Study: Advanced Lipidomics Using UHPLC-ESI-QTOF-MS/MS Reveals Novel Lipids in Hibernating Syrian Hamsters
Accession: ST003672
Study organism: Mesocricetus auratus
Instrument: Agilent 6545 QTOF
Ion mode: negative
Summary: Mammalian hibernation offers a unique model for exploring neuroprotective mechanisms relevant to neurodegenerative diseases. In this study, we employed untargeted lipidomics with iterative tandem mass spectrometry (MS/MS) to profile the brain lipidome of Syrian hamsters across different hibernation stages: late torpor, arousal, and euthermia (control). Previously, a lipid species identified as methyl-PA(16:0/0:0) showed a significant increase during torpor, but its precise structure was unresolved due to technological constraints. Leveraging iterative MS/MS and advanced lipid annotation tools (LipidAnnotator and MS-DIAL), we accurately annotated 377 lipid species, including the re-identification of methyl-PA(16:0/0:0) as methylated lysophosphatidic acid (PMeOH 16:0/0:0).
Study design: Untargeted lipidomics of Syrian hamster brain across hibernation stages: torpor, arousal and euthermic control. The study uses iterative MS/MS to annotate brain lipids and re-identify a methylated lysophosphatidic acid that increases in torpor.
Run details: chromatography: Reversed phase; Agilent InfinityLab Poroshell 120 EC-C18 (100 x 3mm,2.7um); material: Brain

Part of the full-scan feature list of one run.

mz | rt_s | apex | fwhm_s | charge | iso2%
85.008 | 536 | 4.6e3 | 10 | - | -
572.481 | 536 | 1.4e4 | 8 | 1 | -
596.526 | 536 | 1.6e5 | 9 | 1 | 6
536.504 | 536 | 9.6e3 | 9 | 1 | -
650.497 | 537 | 1.1e4 | 8 | 1 | -
622.520 | 537 | 7.4e3 | 8 | - | -
953.618 | 539 | 6.6e3 | 7 | 1 | -
789.613 | 540 | 1.1e5 | 8 | 1 | 10
871.615 | 541 | 1.5e4 | 8 | 1 | 17
792.577 | 546 | 1.6e5 | 11 | 1 | -
794.582 | 548 | 1.7e4 | 11 | 1 | 5
956.581 | 548 | 8.0e3 | 13 | - | -
874.579 | 548 | 2.8e4 | 12 | 1 | 13
957.584 | 549 | 4.3e3 | 13 | 1 | -
395.389 | 554 | 4.4e3 | 24 | - | -
788.544 | 554 | 1.5e4 | 14 | 1 | -
762.565 | 557 | 4.2e3 | 8 | 1 | -
789.585 | 557 | 4.9e3 | 4 | - | -
786.610 | 559 | 2.7e4 | 8 | 1 | -
726.588 | 559 | 6.7e3 | 8 | 1 | 12
648.535 | 560 | 9.4e3 | 11 | 1 | -
624.548 | 562 | 4.5e4 | 9 | - | -
625.516 | 562 | 2.0e4 | 10 | 1 | -
598.496 | 562 | 1.4e4 | 11 | 1 | 34
562.520 | 562 | 2.8e4 | 9 | - | -
676.513 | 562 | 1.5e4 | 11 | 1 | -
622.543 | 563 | 5.7e5 | 9 | 1 | -
625.546 | 563 | 8.6e3 | 7 | - | -
563.523 | 563 | 1.0e4 | 9 | 1 | 4
1578.166 | 564 | 3.8e3 | 10 | 1 | 55
818.593 | 564 | 2.2e5 | 14 | 1 | 12
901.597 | 564 | 1.6e4 | 16 | - | -
900.595 | 566 | 3.6e4 | 16 | - | -
902.600 | 566 | 4.6e3 | 16 | 1 | -
982.597 | 568 | 9.3e3 | 19 | 1 | -
791.542 | 577 | 2.2e4 | 9 | - | -
873.544 | 577 | 3.9e3 | 10 | 1 | -
872.541 | 578 | 7.7e3 | 9 | - | -
790.540 | 578 | 5.1e4 | 9 | - | -
792.546 | 578 | 5.4e3 | 10 | - | -
878.603 | 581 | 3.7e4 | 8 | 1 | -
905.622 | 582 | 4.1e4 | 8 | 1 | 9
904.619 | 582 | 8.3e4 | 9 | - | -
844.606 | 582 | 6.5e3 | 17 | 1 | 16
398.265 | 582 | 3.9e3 | 248 | - | -
716.523 | 585 | 1.9e4 | 11 | 1 | 12
605.478 | 586 | 5.2e3 | 8 | 1 | 12
791.627 | 598 | 4.2e3 | 9 | - | -
742.538 | 601 | 1.1e4 | 12 | - | -
743.542 | 602 | 5.3e3 | 13 | 1 | 7
715.528 | 604 | 2.8e4 | 10 | - | -
848.541 | 607 | 6.1e3 | 10 | 1 | -
766.539 | 608 | 3.4e4 | 10 | 1 | 11
610.541 | 608 | 1.1e4 | 9 | 1 | -
862.608 | 609 | 1.9e4 | 9 | - | -
863.611 | 611 | 9.7e3 | 9 | 1 | 10
888.625 | 611 | 1.9e5 | 10 | 1 | 18
970.626 | 611 | 4.7e3 | 9 | 1 | -
891.629 | 612 | 8.1e3 | 9 | 1 | -
791.600 | 612 | 4.1e3 | 8 | 1 | 20
788.625 | 613 | 7.6e3 | 10 | - | -
789.628 | 614 | 3.9e3 | 11 | - | -
940.000 | 624 | 1.1e4 | 110 | - | -
789.572 | 631 | 6.1e3 | 10 | 1 | -
880.619 | 633 | 2.2e4 | 10 | 1 | -
100.967 | 635 | 1.4e4 | 122 | - | -
729.543 | 635 | 4.3e3 | 11 | 1 | -
906.633 | 635 | 9.3e3 | 10 | - | -
907.636 | 636 | 5.0e3 | 11 | 1 | -
815.588 | 651 | 7.3e3 | 14 | - | -
774.543 | 654 | 9.7e3 | 11 | 1 | 16
118.924 | 654 | 7.8e3 | 101 | - | -
893.622 | 658 | 4.2e3 | 11 | - | -
119.036 | 663 | 5.7e3 | 268 | 1 | -
865.627 | 664 | 7.3e3 | 9 | - | -
804.612 | 664 | 6.5e3 | 14 | - | -
864.623 | 664 | 1.3e4 | 8 | - | -
782.531 | 665 | 4.0e3 | 10 | - | -
891.643 | 666 | 3.4e4 | 7 | 1 | -
700.528 | 666 | 1.9e4 | 10 | 1 | 10
890.640 | 667 | 6.9e4 | 7 | - | -
852.616 | 671 | 4.8e3 | 8 | 1 | 17
770.616 | 672 | 1.4e5 | 7 | 1 | 10
830.636 | 672 | 3.1e4 | 7 | 1 | -
884.607 | 672 | 1.2e4 | 6 | 1 | -
912.638 | 672 | 9.9e3 | 8 | 1 | -
836.623 | 672 | 9.2e3 | 7 | 1 | 14
930.597 | 672 | 5.5e3 | 8 | 1 | 27
855.633 | 672 | 4.1e3 | 6 | - | -
870.645 | 672 | 3.9e3 | 7 | 1 | 14
833.611 | 672 | 7.3e4 | 7 | 1 | 13
806.592 | 672 | 4.2e4 | 8 | 1 | 39
902.566 | 672 | 4.1e3 | 8 | 1 | 24
816.617 | 672 | 4.1e3 | 7 | 1 | -
859.627 | 674 | 3.4e4 | 4 | 1 | 14
832.608 | 674 | 2.5e4 | 5 | - | -
856.639 | 674 | 2.2e4 | 9 | 1 | -
882.646 | 674 | 8.1e3 | 5 | 1 | -
910.623 | 674 | 5.1e3 | 5 | 1 | -
796.631 | 676 | 8.3e4 | 6 | 1 | 11
938.654 | 676 | 5.7e3 | 8 | 1 | 17
726.544 | 677 | 2.6e4 | 9 | 1 | 10
876.623 | 677 | 6.3e3 | 6 | 1 | 49
808.547 | 677 | 6.1e3 | 8 | 1 | 16
902.639 | 677 | 5.6e3 | 6 | 1 | 18
750.544 | 678 | 1.6e4 | 7 | 1 | 10
724.518 | 678 | 5.1e3 | 9 | 1 | -
627.534 | 679 | 2.4e5 | 7 | 1 | 8
650.553 | 679 | 3.2e4 | 8 | 1 | 8
820.776 | 679 | 7.3e3 | 7 | 1 | 19
649.555 | 679 | 6.8e3 | 8 | - | -
696.487 | 679 | 5.6e3 | 6 | 1 | 16
112.986 | 679 | 5.3e3 | 41 | - | -
644.461 | 679 | 4.2e3 | 7 | 1 | 80
624.560 | 680 | 2.2e6 | 8 | 1 | 11
600.513 | 680 | 1.4e5 | 6 | 1 | 32
564.537 | 680 | 1.2e5 | 6 | 1 | 7
678.529 | 680 | 8.2e4 | 8 | 1 | 7
848.807 | 680 | 9.7e3 | 7 | 1 | 18
85.008 | 680 | 8.2e3 | 8 | - | -
899.646 | 682 | 7.1e3 | 6 | 1 | 15
817.644 | 683 | 2.9e4 | 5 | 1 | 10
675.520 | 683 | 5.7e3 | 7 | 1 | 16
902.610 | 684 | 2.2e4 | 5 | 1 | 14
984.612 | 684 | 8.3e3 | 5 | 1 | 20
820.608 | 685 | 9.1e4 | 5 | 1 | 11
894.634 | 685 | 6.1e3 | 4 | 1 | -
796.630 | 686 | 3.0e4 | 5 | 1 | 13
856.651 | 686 | 5.9e3 | 6 | 1 | -
832.606 | 686 | 4.9e3 | 5 | 1 | 46
859.626 | 686 | 5.5e3 | 5 | 1 | 28
822.645 | 687 | 3.1e4 | 5 | 1 | 13
882.666 | 687 | 6.2e3 | 5 | 1 | -
858.623 | 687 | 4.8e3 | 5 | - | -
814.641 | 689 | 4.7e4 | 5 | 1 | 13
754.620 | 689 | 1.0e4 | 5 | 1 | 13
790.596 | 689 | 9.7e3 | 5 | 1 | 34
896.642 | 689 | 4.5e3 | 6 | 1 | 17
817.618 | 690 | 9.8e3 | 5 | 1 | 17
846.624 | 691 | 1.9e5 | 8 | 1 | 12
928.626 | 691 | 4.2e4 | 8 | 1 | 12
840.656 | 691 | 1.7e4 | 5 | 1 | 14
816.576 | 691 | 7.2e3 | 17 | 1 | -
780.635 | 691 | 4.3e3 | 5 | 1 | 15
718.538 | 691 | 3.9e3 | 5 | 1 | -
650.573 | 692 | 1.2e5 | 5 | 1 | 8
906.635 | 692 | 6.0e4 | 5 | 1 | 16
794.570 | 692 | 1.7e4 | 5 | 1 | 14
529.462 | 692 | 1.6e4 | 6 | 1 | 7
1010.628 | 692 | 1.2e4 | 8 | 1 | 16
653.547 | 692 | 9.1e3 | 6 | 1 | 11
704.544 | 692 | 5.8e3 | 6 | 1 | -
626.529 | 692 | 4.4e3 | 6 | - | -
590.551 | 692 | 4.2e3 | 6 | 1 | -
1092.631 | 692 | 3.8e3 | 10 | 1 | 20
878.638 | 693 | 4.1e3 | 4 | 1 | -
872.639 | 694 | 8.1e3 | 5 | - | -
772.631 | 695 | 9.3e4 | 5 | 1 | 11
832.651 | 695 | 2.5e4 | 5 | 1 | -
808.607 | 695 | 2.5e4 | 5 | 1 | 36
423.420 | 695 | 1.1e4 | 10 | 1 | 7
465.307 | 695 | 8.7e3 | 38 | 1 | -
914.653 | 695 | 6.7e3 | 5 | 1 | -
886.624 | 695 | 5.6e3 | 5 | 1 | 15
744.555 | 696 | 7.2e4 | 4 | 1 | 9
835.626 | 696 | 2.7e4 | 4 | 1 | 15
775.597 | 696 | 1.9e4 | 4 | 1 | -
826.557 | 696 | 1.2e4 | 5 | 1 | 15
851.592 | 696 | 8.3e3 | 4 | - | -
459.326 | 696 | 5.3e3 | 27 | - | -
842.591 | 696 | 5.2e3 | 20 | - | -
908.560 | 696 | 4.3e3 | 5 | 1 | 18
890.641 | 697 | 2.3e5 | 4 | 1 | 17
798.646 | 697 | 3.0e4 | 6 | 1 | -
834.623 | 697 | 9.9e3 | 5 | - | -
861.642 | 697 | 9.6e3 | 10 | - | -
916.655 | 697 | 7.8e3 | 5 | 1 | -
972.640 | 697 | 5.7e3 | 5 | 1 | -
877.607 | 697 | 4.3e3 | 4 | - | -
626.573 | 698 | 6.0e4 | 4 | 1 | 7
866.672 | 698 | 1.6e4 | 4 | 1 | 16
770.571 | 698 | 1.3e4 | 4 | 1 | -
629.547 | 698 | 6.5e3 | 4 | 1 | -
752.558 | 698 | 3.9e3 | 6 | 1 | 16
852.646 | 698 | 3.8e3 | 5 | 1 | -
810.647 | 699 | 8.9e4 | 5 | 1 | 12
784.631 | 699 | 3.7e4 | 4 | 1 | 11
873.642 | 699 | 3.0e4 | 5 | 1 | 11
870.664 | 699 | 2.0e4 | 4 | 1 | -
820.608 | 699 | 1.1e4 | 4 | 1 | 38
844.649 | 699 | 9.6e3 | 5 | - | -
952.669 | 699 | 6.4e3 | 5 | 1 | 16
849.628 | 699 | 5.0e3 | 5 | 1 | -
924.639 | 699 | 4.8e3 | 5 | 1 | -
283.264 | 700 | 1.2e5 | 50 | 1 | 2
908.650 | 700 | 5.4e4 | 3 | 1 | 17
801.609 | 700 | 3.1e4 | 4 | 1 | 12
804.584 | 700 | 8.4e3 | 4 | 1 | 15
78.966 | 700 | 6.4e3 | 137 | - | -
777.565 | 700 | 5.2e3 | 5 | - | -
98.971 | 701 | 2.7e4 | 141 | - | -
816.657 | 702 | 7.3e4 | 4 | 1 | 13
638.573 | 702 | 5.7e4 | 4 | 1 | 7
819.633 | 702 | 3.2e4 | 4 | 1 | 13
792.612 | 702 | 2.4e4 | 4 | 1 | 36
756.635 | 702 | 1.5e4 | 4 | 1 | -
623.573 | 702 | 1.2e4 | 6 | 1 | -
641.547 | 702 | 1.0e4 | 5 | 1 | -
824.661 | 702 | 8.6e3 | 5 | 1 | -
898.659 | 702 | 5.8e3 | 5 | 1 | 22
83.025 | 702 | 5.4e3 | 143 | - | -
842.669 | 704 | 1.7e4 | 4 | 1 | -
845.652 | 704 | 6.5e3 | 7 | - | -
61.989 | 704 | 5.3e3 | 17 | - | -
920.648 | 704 | 4.9e3 | 4 | 1 | -
892.656 | 705 | 9.8e4 | 4 | 1 | 17
410.279 | 705 | 4.8e3 | 137 | - | -
817.604 | 706 | 1.8e4 | 4 | - | -
793.560 | 706 | 3.8e3 | 4 | 1 | 55
529.464 | 707 | 1.2e6 | 4 | 1 | 6
778.576 | 707 | 2.9e4 | 4 | 1 | 13
843.619 | 707 | 2.0e4 | 5 | 1 | 14
141.017 | 707 | 1.4e4 | 17 | - | -
854.672 | 707 | 1.2e4 | 4 | 1 | -
860.578 | 707 | 6.0e3 | 4 | 1 | -
830.626 | 707 | 5.6e3 | 5 | 1 | 43
118.924 | 707 | 4.5e3 | 16 | - | -
819.577 | 707 | 4.0e3 | 3 | - | -
409.277 | 708 | 1.7e4 | 134 | - | -
664.588 | 708 | 7.0e3 | 4 | 1 | -
702.543 | 708 | 6.1e3 | 3 | - | -
868.686 | 708 | 4.6e3 | 4 | - | -
467.303 | 709 | 4.3e4 | 42 | 1 | 10
810.563 | 709 | 2.3e4 | 4 | 1 | 11
786.646 | 709 | 2.0e4 | 3 | 1 | -
812.662 | 709 | 9.6e3 | 4 | 1 | -
892.565 | 709 | 8.7e3 | 4 | 1 | -
849.641 | 709 | 8.5e3 | 3 | - | -
407.281 | 709 | 8.2e3 | 43 | 1 | -
728.560 | 710 | 1.4e5 | 4 | 1 | 8
727.551 | 710 | 1.4e4 | 4 | - | -
544.509 | 710 | 4.7e3 | 4 | - | -
824.664 | 711 | 1.3e6 | 4 | 1 | 14
798.648 | 711 | 6.9e5 | 4 | 1 | 13
884.685 | 711 | 3.0e5 | 4 | 1 | 15
858.669 | 711 | 1.7e5 | 4 | 1 | -
887.659 | 711 | 1.6e5 | 5 | 1 | 14
861.643 | 711 | 1.3e5 | 5 | 1 | 16
860.642 | 711 | 8.1e4 | 5 | - | -
1554.229 | 711 | 3.9e4 | 4 | 1 | -
834.623 | 711 | 3.8e4 | 5 | 1 | 41
754.575 | 711 | 3.6e4 | 5 | 1 | 11
938.655 | 711 | 2.9e4 | 4 | 1 | -
940.669 | 711 | 2.5e4 | 5 | 1 | -
627.520 | 711 | 2.0e4 | 4 | - | -
1528.212 | 711 | 1.5e4 | 4 | 1 | -
912.639 | 711 | 1.5e4 | 4 | 1 | -
1580.243 | 711 | 1.2e4 | 3 | 1 | -
984.644 | 711 | 9.7e3 | 4 | 1 | -
956.614 | 711 | 8.9e3 | 4 | 1 | -
958.626 | 711 | 6.2e3 | 4 | 1 | -
1108.932 | 711 | 5.3e3 | 3 | 1 | -
966.686 | 712 | 3.9e4 | 5 | 1 | -
906.665 | 712 | 1.6e4 | 5 | 1 | 28
880.649 | 712 | 8.2e3 | 5 | 1 | -
1048.688 | 712 | 7.0e3 | 6 | 1 | -
988.667 | 712 | 4.0e3 | 6 | 1 | -
653.537 | 713 | 2.3e5 | 4 | 1 | -
479.323 | 713 | 6.6e4 | 25 | 1 | 13
59.014 | 713 | 1.7e4 | 6 | - | -
437.436 | 713 | 1.0e4 | 6 | 1 | -
507.354 | 713 | 5.5e3 | 30 | 1 | -
832.642 | 713 | 4.5e3 | 5 | 1 | -
836.579 | 713 | 4.2e3 | 6 | 1 | 21
1022.672 | 713 | 4.1e3 | 5 | 1 | -
1070.669 | 713 | 4.0e3 | 5 | 1 | -
629.491 | 713 | 3.9e3 | 3 | - | -
652.590 | 714 | 7.0e5 | 4 | 1 | 11
703.553 | 714 | 1.6e5 | 4 | 1 | 10
656.566 | 714 | 2.9e4 | 3 | 1 | -
579.393 | 714 | 2.8e4 | 22 | 1 | 18
628.543 | 714 | 2.4e4 | 3 | 1 | 33
592.567 | 714 | 2.2e4 | 4 | 1 | -
706.560 | 714 | 2.1e4 | 3 | - | -
281.248 | 714 | 9.2e3 | 51 | 1 | -
521.368 | 714 | 8.4e3 | 30 | - | -
876.838 | 714 | 4.5e3 | 4 | 1 | -
868.690 | 715 | 7.8e5 | 4 | 1 | 15
808.668 | 715 | 1.7e5 | 4 | 1 | 13
678.604 | 715 | 9.0e4 | 5 | 1 | -
844.645 | 715 | 6.8e4 | 6 | 1 | 43
950.691 | 715 | 5.3e4 | 3 | 1 | -
679.552 | 715 | 2.5e4 | 5 | 1 | -
1032.694 | 715 | 9.8e3 | 3 | - | -
681.575 | 715 | 6.4e3 | 6 | - | -
818.627 | 715 | 5.1e3 | 4 | - | -
842.673 | 716 | 5.8e4 | 4 | 1 | -
922.660 | 716 | 2.0e4 | 4 | 1 | -
527.447 | 716 | 1.8e4 | 5 | 1 | -
953.694 | 716 | 1.4e4 | 4 | - | -
782.651 | 716 | 1.0e4 | 4 | 1 | -
968.651 | 716 | 5.3e3 | 4 | - | -
1035.696 | 716 | 4.5e3 | 4 | - | -
800.663 | 718 | 5.3e5 | 4 | 1 | 12
826.679 | 718 | 1.8e5 | 4 | 1 | 15
860.684 | 718 | 1.5e5 | 4 | 1 | -
863.659 | 718 | 1.1e5 | 4 | 1 | 14
704.620 | 718 | 9.2e4 | 4 | 1 | 9
886.699 | 718 | 5.3e4 | 4 | 1 | 13
836.639 | 718 | 5.2e4 | 4 | 1 | 41
942.686 | 718 | 3.2e4 | 4 | 1 | 19
889.674 | 718 | 3.0e4 | 4 | 1 | 16
914.654 | 718 | 1.5e4 | 4 | 1 | -
882.664 | 718 | 1.0e4 | 4 | 1 | -
968.700 | 718 | 1.0e4 | 4 | - | -
772.586 | 718 | 7.1e3 | 4 | 1 | -
1024.689 | 718 | 6.0e3 | 4 | 1 | -
960.644 | 718 | 5.3e3 | 3 | 1 | -
932.612 | 718 | 5.1e3 | 3 | - | -
812.664 | 719 | 3.5e5 | 4 | 1 | 13
872.685 | 719 | 8.6e4 | 6 | - | -
875.659 | 719 | 8.0e4 | 3 | 1 | 12
829.641 | 719 | 2.6e4 | 4 | 1 | -
803.626 | 719 | 2.6e4 | 4 | 1 | 12
954.688 | 719 | 2.0e4 | 4 | 1 | -
850.640 | 719 | 1.6e4 | 4 | 1 | -
898.697 | 719 | 1.0e4 | 4 | 1 | -
926.655 | 719 | 9.9e3 | 4 | 1 | -
901.674 | 719 | 9.0e3 | 4 | 1 | 15
894.665 | 719 | 7.7e3 | 3 | 1 | -
806.602 | 719 | 4.9e3 | 5 | 1 | -
798.601 | 719 | 4.8e3 | 5 | 1 | -
1036.692 | 719 | 4.6e3 | 5 | 1 | -
742.574 | 719 | 4.1e3 | 5 | 1 | -
870.705 | 721 | 2.2e5 | 4 | 1 | -
873.685 | 721 | 7.8e4 | 4 | - | -
844.688 | 721 | 6.1e4 | 4 | 1 | -
810.683 | 721 | 4.6e4 | 4 | 1 | -
846.660 | 721 | 4.4e4 | 3 | - | -
847.664 | 721 | 4.2e4 | 3 | - | -
654.604 | 721 | 3.2e4 | 4 | 1 | 9
473.400 | 721 | 2.3e4 | 16 | 1 | 6
952.706 | 721 | 1.7e4 | 6 | 1 | -
680.619 | 721 | 1.7e4 | 4 | 1 | 11
924.675 | 721 | 1.4e4 | 4 | 1 | -
784.666 | 721 | 1.1e4 | 6 | 1 | -
820.643 | 721 | 1.1e4 | 3 | 1 | 39
926.685 | 721 | 6.9e3 | 6 | - | -
1034.708 | 721 | 4.7e3 | 6 | - | -
667.551 | 721 | 4.6e3 | 4 | - | -
942.634 | 721 | 4.3e3 | 3 | - | -
970.663 | 721 | 4.1e3 | 4 | 1 | -
980.018 | 723 | 2.8e5 | 819 | 1 | -
882.703 | 723 | 1.7e4 | 3 | 1 | -
885.683 | 723 | 5.0e3 | 5 | - | -
858.660 | 723 | 4.6e3 | 5 | - | -
692.620 | 724 | 5.0e4 | 4 | 1 | 11
666.604 | 724 | 3.0e4 | 4 | 1 | 15
662.609 | 724 | 1.9e4 | 4 | 1 | 15
856.687 | 724 | 1.9e4 | 4 | 1 | -
722.630 | 724 | 1.3e4 | 4 | 1 | -
776.615 | 724 | 1.0e4 | 105 | 1 | 31
724.644 | 724 | 9.7e3 | 5 | 1 | -
725.604 | 724 | 7.8e3 | 4 | - | -
859.664 | 724 | 7.6e3 | 3 | - | -
695.595 | 724 | 7.5e3 | 4 | - | -
699.589 | 724 | 7.4e3 | 4 | 1 | 30
955.708 | 724 | 7.0e3 | 3 | - | -
696.610 | 724 | 6.7e3 | 5 | 1 | -
636.593 | 724 | 6.7e3 | 6 | 1 | -
669.579 | 724 | 6.7e3 | 4 | 1 | -
698.628 | 724 | 6.5e3 | 6 | 1 | -
381.373 | 724 | 4.2e3 | 38 | - | -
668.574 | 724 | 3.9e3 | 3 | - | -
706.635 | 725 | 9.6e3 | 4 | 1 | -
367.357 | 725 | 7.4e3 | 21 | 1 | -
651.604 | 725 | 7.0e3 | 4 | 1 | -
814.678 | 726 | 1.0e5 | 4 | 1 | 13
874.701 | 726 | 2.9e4 | 4 | 1 | 14
852.692 | 726 | 2.7e4 | 3 | 1 | 14
877.673 | 726 | 2.4e4 | 4 | 1 | 12
850.654 | 726 | 1.8e4 | 4 | 1 | 33
451.451 | 726 | 1.3e4 | 5 | 1 | -
956.705 | 726 | 7.7e3 | 5 | 1 | 28
705.568 | 726 | 5.6e3 | 7 | - | -
912.712 | 726 | 5.5e3 | 6 | 1 | -
826.679 | 727 | 6.2e5 | 4 | 1 | 15
886.700 | 727 | 1.5e5 | 4 | 1 | 14
889.675 | 727 | 1.3e5 | 4 | 1 | 13
862.655 | 727 | 9.5e4 | 4 | 1 | 38
756.592 | 727 | 9.2e4 | 4 | 1 | 11
968.702 | 727 | 4.1e4 | 4 | 1 | -
940.670 | 727 | 2.0e4 | 4 | 1 | -
838.594 | 727 | 1.7e4 | 4 | 1 | 12
782.606 | 727 | 1.5e4 | 5 | 1 | 11
908.680 | 727 | 1.5e4 | 4 | 1 | -
1050.704 | 727 | 9.7e3 | 5 | 1 | 21
986.660 | 727 | 8.0e3 | 3 | - | -
958.629 | 727 | 7.3e3 | 3 | - | -
920.596 | 727 | 5.7e3 | 5 | 1 | 15
